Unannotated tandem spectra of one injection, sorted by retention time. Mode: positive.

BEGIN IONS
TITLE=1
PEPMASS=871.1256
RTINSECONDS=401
871.1225 100
621.4215 38
235.1613 32
117.0880 31
175.1317 28
215.1423 24
389.2485 21
679.4560 19
186.1241 18
331.2183 18
680.4630 17
157.1204 16
291.2138 13
445.2786 13
563.3818 13
438.2868 13
87.0376 12
233.1772 12
447.2971 11
561.3512 11
791.5050 11
505.3458 10
359.7610 10
796.5436 10
853.5825 10
854.5928 10
737.4992 9
302.2001 9
735.4242 9
227.1988 9
677.4421 9
END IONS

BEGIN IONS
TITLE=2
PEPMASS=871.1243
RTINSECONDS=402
871.1262 100
737.5007 25
389.2511 21
563.3746 20
679.4626 19
186.1230 16
331.2094 16
505.3350 16
621.4239 16
115.0723 16
244.1636 14
447.3028 13
853.5896 12
561.3651 12
175.1351 11
795.5560 10
331.2386 10
445.2819 9
360.2453 9
233.1724 9
302.2135 8
851.5626 8
592.4156 8
215.1496 8
868.6647 8
869.6039 7
273.1938 7
END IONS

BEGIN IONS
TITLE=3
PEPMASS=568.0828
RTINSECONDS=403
108.0817 100
117.0876 85
175.1308 62
137.1047 49
233.1754 32
166.1240 26
157.1208 22
115.0715 18
99.0745 14
204.1505 10
101.0902 8
176.1343 8
87.0392 8
195.1482 8
425.3125 8
291.2165 7
118.0915 7
88.0443 5
367.2658 5
411.3629 5
234.1761 4
565.5687 4
565.5366 4
END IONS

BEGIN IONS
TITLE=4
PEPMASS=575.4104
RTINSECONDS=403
117.0878 100
137.1050 88
166.1263 75
575.4121 74
108.0815 74
195.1509 62
337.1062 49
175.1292 41
81.0277 41
447.2977 41
157.1158 39
233.1705 36
99.0763 30
186.1228 29
115.0721 27
564.3861 24
234.8358 23
262.1962 23
389.2585 23
87.0375 22
563.3756 22
273.1720 20
235.1628 20
505.3323 19
365.1373 18
561.3499 17
176.7883 16
195.8017 16
338.1084 16
456.3151 15
387.2469 14
79.0626 13
215.1424 13
313.2361 13
244.1635 13
203.1829 13
END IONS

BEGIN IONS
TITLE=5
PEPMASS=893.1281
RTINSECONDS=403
186.1214 100
621.4186 70
215.1441 64
244.1653 62
302.2070 60
889.6541 53
505.3369 50
273.1845 45
175.1316 44
737.5030 41
115.0709 39
389.2695 38
447.2934 37
563.3802 37
679.4661 36
157.1215 36
157.1019 36
863.0970 35
331.2321 34
101.0926 32
445.2731 31
853.5795 29
117.0864 27
302.7049 22
234.1825 20
360.7487 20
389.7684 18
795.5677 18
796.5503 18
99.0779 17
448.2993 17
677.4504 16
185.1150 15
890.6570 15
233.1746 15
619.4100 15
END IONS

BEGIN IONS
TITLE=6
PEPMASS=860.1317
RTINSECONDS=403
273.1864 100
244.1652 88
215.1434 88
858.5796 82
186.1224 71
117.0876 68
175.1307 65
302.2091 63
679.4628 55
447.2953 51
505.3355 50
157.1195 50
563.3770 45
233.1752 41
737.4991 41
331.2268 39
389.2531 39
99.0747 34
621.4183 33
101.0919 28
115.0727 27
360.2513 26
157.1009 26
795.5441 24
264.1826 24
853.5901 24
206.1382 23
235.1582 21
680.4642 21
81.0264 19
331.7305 19
735.4847 18
622.4211 17
291.2157 17
418.2873 17
159.1352 15
END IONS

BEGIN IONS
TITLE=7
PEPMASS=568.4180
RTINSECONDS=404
117.0876 100
108.0820 68
175.1322 62
137.1040 40
233.1746 39
87.0386 25
115.0713 25
166.1262 21
425.3163 18
99.0758 16
195.1472 16
157.1199 15
411.3648 15
204.1492 12
215.1615 11
101.0915 11
309.2253 10
349.2578 10
367.2732 9
541.3864 8
483.3496 7
159.1362 6
291.2167 6
282.2768 6
176.1342 6
173.1158 6
118.0922 5
368.2754 5
426.3127 5
565.5508 5
159.1550 4
251.1875 4
231.1564 4
328.3403 4
542.3860 4
END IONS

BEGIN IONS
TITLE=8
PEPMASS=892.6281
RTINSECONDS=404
186.1201 100
117.0871 90
302.2059 89
621.4211 87
273.1859 85
389.2567 81
331.2301 74
889.6602 72
890.6613 68
157.1016 63
505.3346 58
244.1649 54
175.1319 52
215.1418 51
795.5472 49
737.5004 48
563.3822 48
679.4590 48
853.5850 45
447.2938 37
863.6152 34
331.7276 34
115.0705 32
863.1249 32
862.6067 31
206.1395 31
311.2106 30
418.2873 29
448.3052 27
447.8126 26
159.1343 24
101.0917 24
255.1568 24
860.6324 22
99.0757 22
561.3585 22
END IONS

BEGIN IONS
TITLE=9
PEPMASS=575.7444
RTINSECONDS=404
108.0825 100
137.1043 79
166.1256 75
175.1323 68
215.1479 65
87.0393 52
233.1747 51
447.2976 45
117.0892 36
389.2482 32
505.3309 25
412.3691 22
195.8032 21
563.3690 21
186.1219 19
115.0719 19
244.1627 17
261.1102 17
337.1096 17
99.0729 17
273.1919 16
448.2937 16
302.2056 15
157.1184 15
573.4150 15
176.7896 15
231.1559 14
195.1484 14
196.1404 14
81.0256 13
157.1027 12
561.3591 12
264.1841 11
176.1346 10
291.2219 10
262.1176 9
END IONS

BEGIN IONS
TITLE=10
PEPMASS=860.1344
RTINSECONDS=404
186.1226 100
273.1872 96
215.1445 84
858.5770 84
244.1649 82
302.2080 81
117.0876 73
679.4586 69
621.4203 64
737.5029 64
175.1315 62
505.3352 61
233.1750 57
795.5438 57
447.2928 55
563.3796 52
331.2265 51
157.1018 44
389.2543 41
115.0722 41
99.0766 39
101.0918 37
853.5876 37
206.1393 33
157.1181 31
680.4667 29
622.4237 26
302.7092 24
291.2159 22
360.2502 22
738.5092 21
506.3396 21
445.2779 21
677.4455 21
564.3821 19
503.3176 19
END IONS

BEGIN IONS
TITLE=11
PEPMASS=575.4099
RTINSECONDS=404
108.0821 100
117.0885 74
137.1043 67
166.1262 65
195.8020 61
215.1495 53
233.1743 50
412.3658 48
575.4053 46
186.1218 43
99.0748 40
291.2159 37
81.0266 36
206.1351 36
505.3309 36
447.2913 34
337.1071 33
185.1151 31
195.1474 30
175.1317 28
115.0727 28
157.1208 26
261.1093 25
87.0397 24
389.2502 24
244.1634 22
157.1039 20
224.1661 19
563.3807 19
273.1945 18
196.1464 18
204.1509 18
331.2075 17
101.0911 15
506.3335 15
176.7912 13
END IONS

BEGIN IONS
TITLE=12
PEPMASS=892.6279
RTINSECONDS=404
273.1874 100
186.1230 72
302.2070 68
175.1315 61
505.3394 59
244.1635 57
679.4588 53
889.6654 47
215.1428 46
737.5049 45
117.0866 42
291.2164 42
331.2267 41
157.1215 39
863.6177 39
115.0718 39
621.4202 39
389.2595 39
795.5383 36
101.0928 33
563.3847 32
233.1740 32
890.6772 31
299.7297 30
447.2963 30
853.5782 29
157.1004 24
234.1762 23
311.2151 23
738.5084 22
313.1974 22
796.5500 21
561.3569 21
389.7773 19
293.2035 19
360.2509 18
END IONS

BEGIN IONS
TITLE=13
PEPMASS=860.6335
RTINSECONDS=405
244.1658 100
186.1229 88
215.1436 83
273.1858 82
117.0878 68
175.1316 68
302.2074 65
621.4182 65
737.5030 62
505.3368 62
447.2928 61
679.4594 61
389.2529 59
859.0783 57
563.3788 56
858.5777 54
233.1737 48
795.5443 43
157.1018 43
99.0759 38
331.2264 38
157.1188 36
853.5844 35
101.0913 34
302.7093 31
115.0726 27
738.5036 26
503.3206 23
622.4232 20
360.2487 20
561.3611 20
619.3992 19
796.5438 19
680.4699 18
81.0259 18
291.2166 17
END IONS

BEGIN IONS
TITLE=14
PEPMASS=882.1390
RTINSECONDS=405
175.1316 100
117.0882 76
233.1762 71
262.1969 60
291.2206 60
880.5867 48
137.1044 46
204.1515 42
349.2649 38
166.1272 34
115.0705 30
108.0813 25
320.2326 24
157.1182 22
541.3925 22
227.2025 21
217.1036 20
880.0848 20
879.5897 20
523.3801 18
367.2664 17
159.1339 17
101.0910 16
657.4801 16
99.0768 15
320.1723 14
350.2629 14
232.1145 14
407.3068 14
390.0414 14
309.2173 13
195.1470 13
234.1804 13
541.2725 12
200.1225 12
75.0416 11
END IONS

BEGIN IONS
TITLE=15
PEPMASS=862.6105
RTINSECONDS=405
244.1657 100
273.1859 84
186.1230 82
215.1448 78
302.2069 71
117.0871 65
175.1319 65
679.4583 55
233.1742 48
331.2269 46
447.2961 46
621.4187 44
563.3765 43
360.2487 38
505.3380 38
389.2546 38
737.5009 36
101.0918 35
795.5432 34
859.0858 32
157.1195 29
858.5794 28
302.7099 27
291.2186 25
99.0764 25
115.0721 24
235.1580 22
331.7319 22
853.5846 20
680.4635 20
157.1013 19
738.5061 17
206.1387 16
622.4209 16
159.1360 16
564.3830 15
END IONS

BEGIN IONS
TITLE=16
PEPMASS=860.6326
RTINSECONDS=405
186.1223 100
302.2085 96
273.1866 94
244.1659 91
447.2958 82
175.1312 80
505.3343 70
117.0878 69
215.1446 67
389.2542 66
737.5038 64
621.4218 60
563.3781 59
331.2257 54
679.4557 54
859.0778 52
858.5762 52
157.1017 45
157.1191 44
795.5453 41
101.0923 40
360.2489 36
233.1738 35
99.0766 35
206.1379 34
622.4224 33
853.5851 33
302.7090 29
738.5029 24
115.0724 23
680.4607 21
506.3375 20
677.4450 20
619.4020 19
503.3174 19
81.0273 18
END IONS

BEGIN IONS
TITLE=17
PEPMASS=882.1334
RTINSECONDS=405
175.1310 100
233.1738 78
291.2155 77
117.0860 72
880.5867 58
262.1942 51
204.1548 50
349.2575 46
99.0747 39
108.0800 36
425.3112 35
879.5693 35
137.1026 32
159.1360 31
115.0701 31
166.1265 26
367.2688 26
157.1207 26
880.2723 25
217.1029 24
407.3137 23
195.1480 21
880.0878 21
227.2064 21
329.2460 20
320.2437 18
87.0386 18
863.5913 18
291.7335 16
378.2918 16
879.1119 15
350.2671 14
320.7456 14
416.7990 14
489.3380 13
186.1265 13
END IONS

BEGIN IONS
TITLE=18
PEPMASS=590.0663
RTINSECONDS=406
590.0660 100
193.7728 13
175.1310 13
233.1740 10
213.7847 9
157.1218 9
261.1333 7
247.0506 6
203.0970 6
365.1527 6
137.1034 5
81.0255 5
117.0875 5
155.0750 5
423.1797 5
445.2754 5
174.0665 5
371.2439 5
213.1193 5
262.1352 5
367.1371 5
563.3866 5
232.1105 4
331.2244 4
259.8609 4
309.1017 4
386.7229 4
99.0785 4
195.1418 4
233.1216 4
115.0723 4
348.2127 4
319.6775 3
175.0898 3
194.1111 3
290.1542 3
END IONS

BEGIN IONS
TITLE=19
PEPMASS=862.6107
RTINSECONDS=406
273.1869 100
244.1650 87
186.1231 73
302.2080 69
215.1436 61
117.0879 54
175.1314 53
233.1737 47
101.0917 44
157.1197 43
621.4175 41
331.2256 40
679.4612 40
737.5011 40
505.3390 39
389.2547 36
447.2972 35
563.3778 34
302.7098 31
99.0768 31
157.1026 27
795.5478 27
360.2480 26
853.5867 23
115.0716 22
680.4645 20
159.1337 19
859.0801 19
418.2926 18
206.1388 18
87.0384 18
235.1611 17
859.5778 17
291.2177 17
81.0254 16
858.5777 16
END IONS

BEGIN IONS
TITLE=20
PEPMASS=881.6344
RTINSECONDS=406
233.1757 100
175.1295 71
117.0877 64
291.2169 56
879.5806 45
880.0847 42
157.1200 41
101.0930 36
166.1262 28
262.1967 26
137.1041 26
108.0827 25
349.2535 24
87.0421 24
204.1519 22
159.1328 20
863.5922 18
309.2242 17
176.1323 16
329.2451 15
878.1038 15
215.1675 15
407.8018 15
878.5955 15
425.3191 15
115.0690 14
483.3658 14
217.1018 13
465.3288 13
271.1925 13
173.1182 13
407.3024 13
401.2832 11
160.1347 11
231.1620 11
292.2214 11
END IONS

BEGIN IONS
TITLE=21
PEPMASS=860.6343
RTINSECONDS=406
175.1312 100
244.1660 91
186.1226 90
273.1864 84
563.3758 75
215.1457 73
117.0876 72
389.2519 71
447.2954 68
737.4961 68
621.4193 65
505.3391 65
302.2072 64
679.4556 56
233.1741 51
99.0762 43
331.2276 43
795.5432 38
101.0918 38
859.0808 38
157.1004 36
853.5883 36
157.1193 35
680.4619 32
302.7101 29
622.4214 27
360.2502 27
206.1390 25
858.5831 25
87.0394 23
796.5461 23
159.1359 22
291.2165 22
506.3430 20
81.0259 20
738.5052 19
END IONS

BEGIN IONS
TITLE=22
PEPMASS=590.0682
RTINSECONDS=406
590.0666 100
232.1115 18
117.0890 15
290.1514 15
175.1330 12
99.0743 12
194.7759 9
203.0892 9
328.1822 9
262.1280 9
157.1163 9
194.1066 8
174.0706 8
108.0823 8
193.7740 8
186.1217 8
195.1007 8
563.3844 8
291.1557 7
349.2671 7
161.0951 7
233.1085 7
261.1358 7
249.0703 7
155.0733 6
387.2338 6
351.2130 6
319.1772 6
213.1230 5
272.8251 5
483.2356 5
179.0090 5
505.3492 5
389.2430 5
175.0957 5
313.1904 5
END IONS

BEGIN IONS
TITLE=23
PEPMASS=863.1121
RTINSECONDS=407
273.1869 100
186.1227 91
244.1649 83
215.1444 80
302.2078 66
175.1314 64
117.0874 51
447.2943 50
563.3770 44
233.1736 44
621.4217 44
331.2294 43
679.4609 43
737.5012 43
99.0766 37
389.2552 36
101.0919 34
505.3376 34
157.1194 34
795.5423 32
157.1022 27
115.0710 27
360.2490 27
302.7110 26
853.5850 25
235.1600 18
81.0261 17
206.1396 16
264.1814 16
738.4993 16
159.1350 14
476.3369 13
177.1187 13
506.3424 12
291.2171 12
176.1352 12
END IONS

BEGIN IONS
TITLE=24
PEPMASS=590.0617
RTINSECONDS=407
590.0625 100
232.1114 10
108.0830 8
117.0904 7
290.1567 6
263.1309 6
319.1740 6
193.7728 5
175.0670 5
328.1776 5
587.0509 5
175.1333 4
99.0751 4
157.1195 4
261.1365 4
262.1345 4
215.1440 3
559.3939 3
234.1233 3
97.0620 3
500.3988 3
561.4601 3
181.0934 3
328.6899 3
581.2256 3
271.1361 3
155.0841 3
174.0761 3
307.3369 3
329.1805 3
386.2423 3
447.3122 3
547.0224 3
587.5520 3
END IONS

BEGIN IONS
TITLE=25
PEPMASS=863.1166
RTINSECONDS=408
273.1859 100
244.1662 92
186.1225 82
215.1442 73
117.0869 69
175.1315 59
302.2096 55
679.4594 48
447.2957 47
621.4196 47
505.3360 46
737.4984 46
389.2536 45
563.3767 45
795.5453 42
233.1730 37
331.2252 36
101.0921 33
157.1202 30
99.0750 28
360.2498 28
157.1004 25
853.5869 25
302.7103 25
291.2157 21
115.0710 21
235.1583 20
206.1399 19
738.4973 18
81.0263 18
680.4677 16
331.7307 15
561.3604 15
87.0394 13
796.5487 13
418.2915 13
END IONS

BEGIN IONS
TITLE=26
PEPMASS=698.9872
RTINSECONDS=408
698.9877 100
221.1689 18
695.5186 18
412.4106 16
123.0778 15
696.5286 15
405.3184 15
113.0520 14
297.2106 13
251.1669 13
307.0953 13
227.8103 12
363.1830 12
695.5863 12
221.1426 11
475.2631 11
95.0809 11
170.0480 11
223.0281 11
310.2223 11
203.1749 11
227.1140 11
386.1686 11
687.4717 11
188.0674 10
193.1510 10
324.2685 10
543.3337 10
173.1505 10
185.1286 10
213.0566 10
257.0325 10
429.3758 10
116.0744 9
118.0622 9
121.0952 9
END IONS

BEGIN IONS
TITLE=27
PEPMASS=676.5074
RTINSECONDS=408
365.1368 100
337.1061 57
366.1375 13
117.0864 10
338.1058 8
173.1541 7
175.1338 6
108.0828 5
204.1636 4
115.1073 4
176.1332 4
END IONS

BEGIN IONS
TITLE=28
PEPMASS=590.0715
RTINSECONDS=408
590.0658 100
108.0787 18
117.0874 13
194.1048 11
137.1033 10
175.1340 10
233.1771 9
233.1078 9
447.3182 8
386.2313 7
203.1413 7
261.1320 7
371.2460 6
587.4683 6
173.9260 6
299.1528 6
79.0637 6
99.0759 6
264.1765 6
319.1874 5
573.5471 5
213.1207 5
472.7257 5
552.3862 5
587.0452 5
193.7688 5
127.1054 5
248.0270 5
193.7875 5
232.1323 5
306.2132 5
505.3244 5
174.0598 4
END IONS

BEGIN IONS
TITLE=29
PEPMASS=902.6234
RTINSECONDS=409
902.6195 100
900.6308 32
899.6504 21
899.5834 12
900.1530 11
175.1306 10
899.9673 7
302.7045 7
899.1315 6
900.0206 6
873.6108 6
389.2603 6
619.3992 6
621.4108 6
505.3476 6
900.5383 6
272.1721 5
672.9211 5
417.2831 5
117.0856 5
273.2036 5
900.9171 5
203.1064 5
215.1430 5
233.1756 5
115.0737 5
900.3001 5
875.1088 5
875.1559 5
252.1521 4
421.2685 4
448.3148 4
245.1764 4
293.7103 4
302.2083 4
324.1684 4
END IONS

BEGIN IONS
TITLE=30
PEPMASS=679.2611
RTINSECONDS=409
365.1357 100
337.1060 36
366.1397 26
338.1095 14
367.1394 5
END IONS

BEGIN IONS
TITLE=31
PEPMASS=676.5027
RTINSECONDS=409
365.1349 100
337.1063 43
366.1419 14
338.1050 6
115.1078 5
END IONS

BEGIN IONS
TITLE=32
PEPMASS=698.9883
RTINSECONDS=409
698.9879 100
697.4754 15
696.5283 14
337.0957 13
117.0731 13
185.2021 12
503.3203 12
641.0148 11
695.5530 11
535.2703 11
697.3565 11
256.1256 10
115.0716 9
243.1703 9
279.2079 9
337.2324 9
161.1319 9
403.0478 9
411.1612 9
696.5862 9
231.1916 8
695.4896 8
169.0735 8
184.9780 8
227.1258 8
272.2396 8
295.0358 8
117.0887 8
264.1416 8
368.1828 8
459.2705 8
557.3386 8
560.3054 8
460.2664 7
696.9891 7
696.0058 7
END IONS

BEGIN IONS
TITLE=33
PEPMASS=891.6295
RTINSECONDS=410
244.1658 100
175.1304 88
302.2075 63
355.0689 58
331.2317 57
888.0995 56
889.6624 51
117.0877 50
215.1473 48
273.1862 46
233.1770 45
447.2948 41
159.1358 39
101.0929 38
737.4993 37
206.1382 36
679.4578 36
389.2711 35
186.1225 35
157.1158 35
291.2162 34
795.5424 32
371.1053 30
243.1577 29
887.5983 28
853.5941 27
272.1784 26
389.7781 26
563.3795 26
505.3431 25
621.4224 25
738.5052 25
677.4481 25
301.1970 24
302.7102 24
888.5964 23
END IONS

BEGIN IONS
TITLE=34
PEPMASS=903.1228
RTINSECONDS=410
903.1231 100
901.6160 94
900.6511 19
899.5937 18
900.5882 16
900.1447 12
901.1382 12
117.0855 9
899.1456 7
176.1251 7
215.1513 7
505.3336 7
899.9481 6
206.1374 6
244.1705 6
427.2938 5
820.7212 5
291.2144 5
324.2351 4
561.3617 4
854.5961 4
293.2114 4
556.0248 4
621.4216 4
901.5120 4
563.3634 4
END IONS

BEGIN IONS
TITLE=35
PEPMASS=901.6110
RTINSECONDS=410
901.6136 100
899.5910 19
899.1238 15
737.5005 15
874.0948 15
899.6458 14
101.0922 12
503.3241 12
117.0874 10
621.4446 10
175.1337 10
679.4668 10
87.0383 9
157.1154 9
186.1202 9
389.2545 8
445.2700 8
387.2343 8
853.5778 8
179.9929 7
899.5361 7
152.0420 7
897.4291 7
247.8287 7
273.1849 7
592.9559 7
796.5337 7
891.6241 7
899.8612 7
563.3752 7
396.3184 7
464.7049 6
793.5220 6
481.5453 6
115.0763 6
386.2846 6
END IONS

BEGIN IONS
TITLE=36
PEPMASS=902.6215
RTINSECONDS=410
902.6221 100
900.6376 23
900.1465 15
899.6314 9
901.1121 6
899.9491 4
175.1303 4
899.1332 4
117.0865 4
186.1238 3
291.2176 3
505.3401 3
244.1673 3
737.5178 3
233.1724 3
302.1982 3
563.3848 2
899.7244 2
115.0702 2
371.2546 2
157.1185 2
242.1896 2
251.1594 2
389.2704 2
292.2477 2
748.0447 2
81.0278 2
166.1232 2
854.8208 2
900.0114 2
145.1018 2
273.1820 2
892.6444 2
873.6085 2
900.7720 2
357.7834 2
END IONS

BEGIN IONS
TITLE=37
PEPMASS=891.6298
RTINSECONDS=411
215.1462 100
355.0711 95
888.0984 94
244.1653 72
887.6041 69
679.4668 67
447.2959 63
117.0884 59
505.3369 56
302.2082 46
371.0993 46
737.5068 43
273.1854 43
175.1326 41
115.0687 39
99.0770 38
677.4391 38
331.2271 36
389.2699 35
445.1205 35
157.1008 32
795.5430 31
186.1243 28
621.4181 28
214.1342 26
299.0617 26
429.0838 26
889.6744 26
356.0698 25
853.5869 24
272.1801 24
185.1146 24
387.2373 23
446.1291 23
157.1240 23
561.3529 23
END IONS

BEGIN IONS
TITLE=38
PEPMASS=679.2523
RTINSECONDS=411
365.1349 100
337.1064 37
366.1388 19
338.0999 7
677.5342 5
END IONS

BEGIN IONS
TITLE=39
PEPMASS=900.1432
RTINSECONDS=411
900.1537 100
175.1313 97
356.0750 95
621.4253 87
117.0883 85
233.1749 85
215.1446 81
186.1217 67
853.5872 56
87.0403 52
679.4622 52
898.1747 50
795.5430 49
99.0775 48
503.3101 48
505.3329 46
854.5991 44
563.3835 43
366.6657 39
358.0707 38
373.0793 38
206.1393 35
590.4457 35
357.0569 34
446.1224 34
447.2904 34
561.3643 34
680.4637 34
603.4077 33
677.4326 33
681.4784 33
874.1154 33
157.0978 32
374.1067 32
506.3416 32
564.3782 32
END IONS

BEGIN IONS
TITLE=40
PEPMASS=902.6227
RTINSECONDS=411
902.6208 100
900.1392 11
900.6395 9
899.6387 8
899.1420 4
679.4641 3
795.5349 3
157.1233 2
447.3080 2
175.1302 2
186.1240 2
273.1873 2
117.0833 2
853.5920 2
680.4653 1
899.9539 1
302.2093 1
389.2632 1
115.0721 1
87.0404 1
563.3724 1
445.2734 1
215.1458 1
899.5288 1
233.1754 1
166.1274 1
244.1613 1
738.5043 1
99.0774 1
534.3790 1
505.3332 1
101.0892 1
621.4031 1
360.2541 1
418.7982 1
899.7288 1
END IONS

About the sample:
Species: Homo sapiens
Acquired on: maXis
Study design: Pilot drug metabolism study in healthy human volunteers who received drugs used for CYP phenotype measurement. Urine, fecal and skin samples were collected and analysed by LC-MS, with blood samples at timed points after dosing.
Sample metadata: clinical group: healthy; material: skin
Data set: DrugMetabolism
Repository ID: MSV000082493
